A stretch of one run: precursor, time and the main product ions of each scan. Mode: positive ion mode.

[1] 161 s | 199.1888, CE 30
199.1890 100, 74.0965 1, 100.0757 1

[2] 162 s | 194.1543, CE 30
194.1542 100, 135.0443 4, 104.0708 2, 98.0601 1

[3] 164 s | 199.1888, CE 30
199.1889 100, 74.0965 2, 100.0757 1, 80.9480 1, 83.0855 1

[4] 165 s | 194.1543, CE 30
194.1542 100, 135.0442 4, 104.0709 2, 98.0601 1, 129.0729 1

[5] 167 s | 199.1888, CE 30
199.1889 100, 74.0967 2, 83.0855 1, 80.9479 1

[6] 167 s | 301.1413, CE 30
301.1425 100, 106.0650 1

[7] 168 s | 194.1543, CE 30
194.1541 100, 135.0440 4, 104.0707 2, 98.0601 1, 129.0730 1

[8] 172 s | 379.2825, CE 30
379.2824 100, 217.8354 1

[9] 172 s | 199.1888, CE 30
199.1890 100, 74.0966 2, 100.0756 1

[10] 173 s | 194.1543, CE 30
194.1542 100, 135.0442 4, 104.0710 3, 129.0735 1, 98.0602 1

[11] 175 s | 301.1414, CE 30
301.1424 100, 106.0655 1

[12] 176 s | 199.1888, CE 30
199.1890 100, 74.0964 1, 100.0756 1

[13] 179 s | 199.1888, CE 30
199.1890 100, 74.0967 2, 100.0758 1, 83.0856 1

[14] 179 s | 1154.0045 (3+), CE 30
372.1591 100, 86.0965 65, 485.2433 52, 390.1697 43, 354.1486 24, 289.1219 22, 120.0809 22, 1304.3004 20, 261.1275 19, 1479.8718 18, 1480.3701 18, 604.3004 18, 373.1617 17, 1230.7756 17, 503.2527 17, 176.0378 16, 215.1394 15, 308.1607 15, 1304.8037 15, 486.2458 12, 187.1443 12, 344.1629 11, 836.3843 11, 318.1815 10, 1231.2688 10, 1429.3462 10, 1385.8323 10, 899.6061 10, 197.1288 10, 1148.6644 10, 586.2902 9, 136.0759 9, 655.3127 9, 1429.8480 8, 673.3229 8, 1148.3313 8

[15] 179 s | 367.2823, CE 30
367.2822 100, 214.8699 1

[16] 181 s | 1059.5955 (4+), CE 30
70.0653 100, 409.2199 71, 964.5013 53, 183.1495 52, 86.0965 51, 425.2393 42, 211.1443 41, 197.1288 41, 120.0810 41, 1147.6130 36, 72.0809 34, 786.4244 32, 129.1023 28, 310.2127 27, 650.3633 27, 508.2887 27, 778.4214 27, 836.4633 26, 1210.6370 26, 965.5065 25, 835.9637 24, 579.3246 23, 358.2139 23, 175.1192 22, 1063.5721 22, 169.1334 21, 786.9304 21, 618.3685 20, 1281.6759 20, 1148.6158 19, 622.8358 18, 1211.6400 18, 731.4500 18, 901.9850 17, 298.1431 16, 505.2834 15

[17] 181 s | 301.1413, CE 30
301.1426 100, 106.0650 1

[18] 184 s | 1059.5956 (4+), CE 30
70.0653 100, 409.2202 55, 183.1494 51, 86.0965 47, 211.1441 44, 120.0809 41, 964.4990 38, 197.1287 37, 425.2398 32, 72.0809 31, 1147.6162 26, 129.1023 24, 786.4263 24, 835.9625 24, 358.2132 23, 650.3624 23, 169.1337 22, 310.2127 22, 508.2887 22, 1210.6353 20, 175.1191 20, 778.4229 20, 965.5052 19, 786.9296 19, 298.1430 18, 836.4620 18, 1063.5750 17, 579.3245 16, 901.4785 15, 505.2839 15, 731.4527 15, 1211.6429 14, 1281.6737 14, 1148.6182 14, 622.8370 14, 901.9843 13

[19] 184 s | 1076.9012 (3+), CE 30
404.1490 100, 86.0966 75, 291.0648 71, 376.1536 64, 489.2786 53, 503.2165 47, 675.3580 46, 774.4136 43, 685.3227 29, 873.4952 29, 176.0378 27, 775.4183 20, 572.2383 20, 358.1436 19, 159.0918 19, 1073.6122 18, 432.2578 18, 676.3607 17, 405.1510 17, 276.1562 15, 201.1236 15, 874.4993 15, 504.2194 13, 120.0808 13, 72.0809 12, 1074.6107 12, 490.2820 12, 377.1574 11, 329.1608 11, 292.0678 11, 686.3257 11, 273.0544 11, 590.2488 10, 986.5759 10, 258.1236 10, 332.1633 9

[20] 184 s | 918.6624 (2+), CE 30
221.1538 100, 601.4257 55, 583.4152 28, 165.0912 24, 602.4291 22, 584.4182 12, 222.1573 12, 491.3519 12, 203.1432 11, 367.2630 8, 181.1224 7, 145.1015 7, 119.0857 6, 159.1172 5, 121.1013 5, 133.1013 5, 287.2017 4, 93.0701 4, 107.0857 4, 147.0806 4, 175.1487 4, 171.1175 3, 492.3544 3, 163.1118 3, 95.0856 3, 151.0759 3, 301.2169 3, 105.0702 3, 157.1013 3, 299.2012 3, 187.1478 3, 185.1327 3, 173.1331 3, 135.1172 3, 183.1168 3, 207.1382 3

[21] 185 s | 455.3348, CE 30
455.3347 100, 113.8379 1

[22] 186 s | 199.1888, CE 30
199.1890 100, 74.0966 2

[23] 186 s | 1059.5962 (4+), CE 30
70.0653 100, 409.2199 54, 86.0966 53, 183.1494 51, 120.0810 45, 211.1444 44, 964.4996 38, 197.1288 37, 425.2401 35, 72.0809 31, 1147.6163 30, 129.1023 27, 650.3617 24, 508.2882 24, 835.9612 23, 169.1338 23, 310.2124 23, 1210.6381 23, 175.1192 22, 786.4279 22, 358.2131 22, 778.4215 22, 836.4605 20, 965.5057 20, 786.9301 19, 1148.6194 19, 298.1429 19, 579.3267 19, 159.0919 17, 618.3656 17, 1063.5803 17, 505.2841 16, 622.8389 15, 731.4515 15, 901.4778 15, 901.9832 15

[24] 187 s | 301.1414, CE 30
301.1423 100, 106.0655 1

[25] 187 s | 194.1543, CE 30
194.1541 100, 135.0443 3, 104.0707 2, 98.0603 2, 129.0730 1

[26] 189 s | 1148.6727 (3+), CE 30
356.1640 100, 86.0965 95, 469.2480 50, 374.1744 46, 273.1270 36, 487.2588 22, 1304.2957 21, 120.0808 21, 357.1674 18, 588.3062 18, 1230.7637 18, 1479.8650 16, 215.1392 15, 1480.3633 14, 639.3165 14, 1231.2650 14, 187.1442 14, 1304.7969 13, 820.3915 12, 657.3279 12, 470.2514 11, 197.1286 11, 338.1535 11, 1429.3401 10, 136.0757 10, 318.1812 9, 1385.8259 9, 74.0601 9, 570.2940 9, 1429.8414 9, 375.1772 9, 1015.6454 8, 1386.3256 8, 1072.1865 8, 1230.2834 8, 205.0973 7

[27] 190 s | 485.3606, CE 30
485.3606 100, 485.1964 1, 485.5259 1

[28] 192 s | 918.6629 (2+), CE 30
221.1539 100, 601.4257 56, 165.0913 28, 583.4152 28, 602.4293 20, 203.1434 12, 491.3526 11, 222.1574 10, 584.4187 9, 145.1014 8, 367.2635 8, 119.0858 7, 181.1224 6, 159.1170 6, 121.1014 6, 133.1014 5, 93.0701 5, 287.2014 5, 157.1013 4, 107.0857 4, 147.0807 4, 171.1170 4, 105.0702 4, 187.1483 4, 151.0755 3, 163.1119 3, 95.0857 3, 175.1481 3, 301.2179 3, 185.1326 3, 299.2018 3, 135.1170 3, 492.3556 3, 183.1172 3, 137.0965 3, 521.3640 3

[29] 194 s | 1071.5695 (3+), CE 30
86.0965 100, 388.1540 61, 489.2795 37, 556.2437 32, 675.3577 32, 487.2227 28, 669.3286 28, 360.1576 27, 774.4257 26, 758.3758 24, 873.4949 22, 432.2568 14, 759.3811 14, 874.4981 12, 159.0919 12, 389.1559 12, 775.4294 12, 1073.6105 12, 676.3606 12, 574.2551 11, 670.3309 10, 276.1558 10, 120.0809 10, 490.2821 9, 275.0697 9, 557.2454 9, 1074.6118 9, 72.0809 8, 944.4566 8, 488.2256 8, 986.5779 7, 1015.4948 7, 132.1020 7, 201.1236 7, 687.3411 7, 282.1816 7

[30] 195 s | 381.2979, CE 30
381.2979 100, 381.4127 1, 381.1812 1, 381.3871 1

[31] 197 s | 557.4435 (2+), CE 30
378.2893 100, 378.7910 24, 245.1587 20, 341.2369 14, 112.0282 11, 415.2737 8, 223.0491 8, 71.0857 5, 359.2473 5, 149.0121 4, 85.1013 3, 95.0857 3, 131.0018 3, 323.2256 3, 341.3042 2, 245.6602 2, 81.0701 2, 109.1013 2, 97.1009 1, 83.0856 1, 397.2627 1, 342.2407 1, 416.2767 1, 167.0232 1

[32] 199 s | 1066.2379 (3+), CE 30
86.0965 100, 388.1539 56, 556.2437 27, 489.2796 27, 487.2220 24, 675.3586 23, 360.1589 23, 669.3278 22, 758.3756 18, 774.4268 18, 873.4938 13, 389.1579 11, 159.0917 11, 275.0698 10, 676.3600 10, 1073.6111 9, 574.2522 9, 670.3323 9, 775.4286 9, 432.2577 8, 759.3768 8, 329.1609 8, 557.2441 8, 490.2813 8, 1074.6105 8, 258.1238 7, 72.0810 7, 488.2258 7, 120.0810 7, 201.1237 6, 874.4971 6, 282.1810 6, 88.0394 5, 87.0999 5, 687.3386 5, 986.5768 5

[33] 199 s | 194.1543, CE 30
194.1542 100, 135.0442 3, 104.0708 3, 98.0603 2, 129.0727 1

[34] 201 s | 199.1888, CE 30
199.1890 100, 74.0965 2, 100.0759 1

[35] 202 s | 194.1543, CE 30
194.1542 100, 135.0443 4, 104.0707 2, 98.0602 1, 129.0730 1

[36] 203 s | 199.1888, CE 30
199.1889 100, 74.0965 1, 83.0856 1

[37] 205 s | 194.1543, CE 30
194.1541 100, 135.0440 4, 104.0708 3, 129.0730 1, 98.0599 1

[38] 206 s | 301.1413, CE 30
301.1447 100, 106.0650 2, 213.2199 1, 268.1469 1, 161.0451 1

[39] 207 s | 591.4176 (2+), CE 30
591.4176 100, 147.8471 1, 147.8619 1

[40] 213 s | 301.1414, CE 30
301.1427 100, 219.1504 1

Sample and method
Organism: Arabidopsis thaliana
Mass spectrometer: Thermo Q Exactive HF hybrid Orbitrap
Material: plant tissue
Method: lipidomics, CSH C18, positive mode
Title: Arabidopsis Nit1 knockout metabolomics
